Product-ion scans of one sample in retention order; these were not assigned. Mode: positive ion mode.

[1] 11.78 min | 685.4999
"M/Z","rel. int."
"685.4982","43"
"683.5579","24"
"683.4998","12"
"682.5608","23"
"681.5665","11"
"443.3442","10"
"404.2480","7"
"403.2423","28"
"402.2304","20"
"401.2272","100"

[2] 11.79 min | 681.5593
"M/Z","rel. int."
"681.5620","65"
"679.5468","17"
"401.2274","23"
"366.1367","20"
"365.1338","100"
"361.2384","8"
"345.2466","5"
"338.1067","10"
"337.1021","46"
"151.1096","5"

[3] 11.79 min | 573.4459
"M/Z","rel. int."
"573.4470","26"
"365.1346","10"
"337.1031","13"
"291.1927","58"
"287.1586","8"
"262.1465","8"
"261.1452","17"
"233.1147","11"
"227.1992","100"
"133.1006","7"

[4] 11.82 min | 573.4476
"M/Z","rel. int."
"573.4465","20"
"571.4434","4"
"365.1326","7"
"337.1059","11"
"291.1913","11"
"263.1602","4"
"261.1473","5"
"233.1125","9"
"228.2007","8"
"227.2002","100"

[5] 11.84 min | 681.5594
"M/Z","rel. int."
"681.5609","43"
"679.5447","15"
"401.2302","6"
"367.1365","5"
"366.1393","26"
"365.1342","100"
"338.1080","9"
"337.1035","58"
"283.2610","6"
"279.1550","4"

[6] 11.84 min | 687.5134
"M/Z","rel. int."
"687.5158","100"
"685.4999","58"
"684.5520","23"
"619.4449","10"
"404.2493","31"
"403.2434","97"
"402.2305","23"
"401.2273","60"
"283.2628","19"
"121.0868","11"

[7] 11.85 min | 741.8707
"M/Z","rel. int."
"739.6071","49"
"737.5005","41"
"563.3700","47"
"496.3288","53"
"447.2892","66"
"389.2463","47"
"291.2111","45"
"233.1744","59"
"175.1320","100"
"117.0928","63"

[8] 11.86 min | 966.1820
"M/Z","rel. int."
"966.1862","60"
"963.7505","20"
"963.6795","25"
"963.1666","17"
"962.6658","47"
"962.1707","52"
"961.6641","100"
"558.4133","13"
"557.4088","13"
"309.2755","51"

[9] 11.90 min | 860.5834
"M/Z","rel. int."
"858.6572","10"
"857.6818","10"
"857.5811","7"
"814.5836","6"
"794.5995","17"
"793.5918","41"
"792.5945","100"
"662.6000","6"
"549.4211","5"
"217.1910","6"

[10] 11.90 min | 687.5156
"M/Z","rel. int."
"687.5085","71"
"685.5483","28"
"685.4902","42"
"684.5455","21"
"684.4964","14"
"683.5404","15"
"404.2483","20"
"403.2416","100"
"402.2333","20"
"401.2320","34"

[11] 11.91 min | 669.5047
"M/Z","rel. int."
"669.5008","55"
"667.7810","20"
"667.5107","11"
"667.4659","20"
"666.7842","10"
"666.5692","18"
"386.2365","23"
"385.2340","100"
"365.1379","26"
"263.1234","14"

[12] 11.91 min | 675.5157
"M/Z","rel. int."
"675.5120","28"
"673.4988","27"
"389.2323","16"
"365.1352","100"
"337.1036","47"
"325.2729","12"
"307.2662","7"
"284.2628","19"
"283.2630","83"
"227.2009","7"

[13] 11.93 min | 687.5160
"M/Z","rel. int."
"687.5185","72"
"685.4935","64"
"684.5438","41"
"684.4760","22"
"683.5676","14"
"667.4471","14"
"404.2656","13"
"403.2426","100"
"401.2287","42"
"297.2769","14"

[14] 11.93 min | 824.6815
"M/Z","rel. int."
"824.6781","20"
"822.5939","6"
"821.6650","5"
"511.4144","6"
"491.3609","5"
"337.0975","7"
"256.2362","13"
"255.2300","100"
"133.0847","5"
"117.0920","6"

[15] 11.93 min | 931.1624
"M/Z","rel. int."
"931.1628","100"
"929.6226","34"
"928.6604","36"
"927.6456","32"
"793.6059","63"
"792.5897","52"
"558.4222","18"
"557.4179","31"
"514.3887","21"
"283.2639","87"

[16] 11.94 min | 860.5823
"M/Z","rel. int."
"858.6223","28"
"857.6167","10"
"856.6100","9"
"815.5751","10"
"795.6011","9"
"794.6060","13"
"793.5936","75"
"792.5940","100"
"662.5909","12"
"163.1492","11"

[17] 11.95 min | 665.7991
"M/Z","rel. int."
"663.5521","100"
"621.4230","6"
"563.3743","4"
"503.3186","5"
"365.1353","9"
"363.2549","5"
"325.1961","6"
"273.1842","4"
"233.1736","6"
"117.0900","9"

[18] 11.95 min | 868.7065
"M/Z","rel. int."
"868.7042","30"
"866.6685","25"
"864.6454","9"
"821.5700","8"
"593.2703","33"
"592.2584","9"
"299.2580","9"
"256.2333","36"
"255.2310","100"
"177.1103","8"

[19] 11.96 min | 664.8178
"M/Z","rel. int."
"505.3371","46"
"503.3177","41"
"467.3076","42"
"445.2706","38"
"365.1346","100"
"325.1996","62"
"233.1750","67"
"175.1339","65"
"157.1223","45"
"115.0759","49"

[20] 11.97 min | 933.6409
"M/Z","rel. int."
"933.6449","88"
"931.6736","74"
"931.1816","59"
"930.7261","19"
"930.6620","76"
"929.6840","22"
"557.4193","20"
"513.3932","29"
"284.2629","25"
"283.2626","100"

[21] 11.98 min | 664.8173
"M/Z","rel. int."
"621.4246","60"
"563.3770","66"
"505.3340","68"
"447.2907","88"
"445.2777","53"
"365.1346","91"
"233.1693","59"
"175.1337","80"
"157.1226","56"
"117.0899","100"

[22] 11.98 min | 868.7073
"M/Z","rel. int."
"868.7077","44"
"866.6761","14"
"865.6758","9"
"865.6461","9"
"593.2707","34"
"387.3002","7"
"299.2615","6"
"257.2440","7"
"256.2320","9"
"255.2299","100"

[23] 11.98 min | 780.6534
"M/Z","rel. int."
"780.6440","12"
"778.5991","10"
"777.5972","11"
"777.5504","8"
"367.2133","8"
"298.2772","9"
"283.2601","31"
"256.2349","14"
"255.2311","100"
"121.1021","9"

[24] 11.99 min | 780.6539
"M/Z","rel. int."
"780.6561","15"
"778.5724","7"
"777.6299","9"
"777.5685","8"
"297.2775","11"
"284.2666","7"
"283.2601","12"
"256.2358","11"
"255.2309","100"
"151.1114","7"

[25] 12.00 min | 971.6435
"M/Z","rel. int."
"971.6476","63"
"969.6962","21"
"969.6533","20"
"969.1594","37"
"968.6628","100"
"968.1679","44"
"557.4223","13"
"310.2789","12"
"309.2773","32"
"249.1094","11"

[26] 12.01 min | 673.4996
"M/Z","rel. int."
"673.5016","100"
"671.4863","28"
"563.3927","31"
"389.2330","26"
"386.2377","26"
"325.2691","33"
"307.2614","29"
"283.2600","61"
"281.1378","20"
"263.1274","33"

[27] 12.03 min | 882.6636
"M/Z","rel. int."
"882.6539","100"
"880.6660","30"
"880.6066","16"
"880.2781","24"
"879.6501","14"
"764.5994","11"
"545.3535","13"
"426.3784","11"
"311.2908","30"
"157.1216","14"

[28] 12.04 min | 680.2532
"M/Z","rel. int."
"397.2662","7"
"367.1357","4"
"366.1383","18"
"365.1341","100"
"338.1027","9"
"337.1029","32"
"284.2634","5"
"283.2613","8"

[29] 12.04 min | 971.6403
"M/Z","rel. int."
"971.6473","51"
"969.6581","52"
"969.1621","88"
"968.6666","100"
"968.1685","48"
"967.6811","12"
"557.4173","17"
"310.2835","12"
"309.2805","36"
"117.0899","19"

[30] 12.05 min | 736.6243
"M/Z","rel. int."
"734.6115","10"
"733.6054","10"
"481.3241","8"
"453.2955","21"
"297.2731","9"
"283.2580","9"
"256.2367","14"
"255.2282","100"
"176.1160","8"
"133.1061","8"

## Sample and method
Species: Homo sapiens
Instrument: maXis
Study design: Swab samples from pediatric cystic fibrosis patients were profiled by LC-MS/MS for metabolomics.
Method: maXis LC-MS/MS
Clinical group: pediatric cystic fibrosis
Study: Pediatric CF samples
Accession: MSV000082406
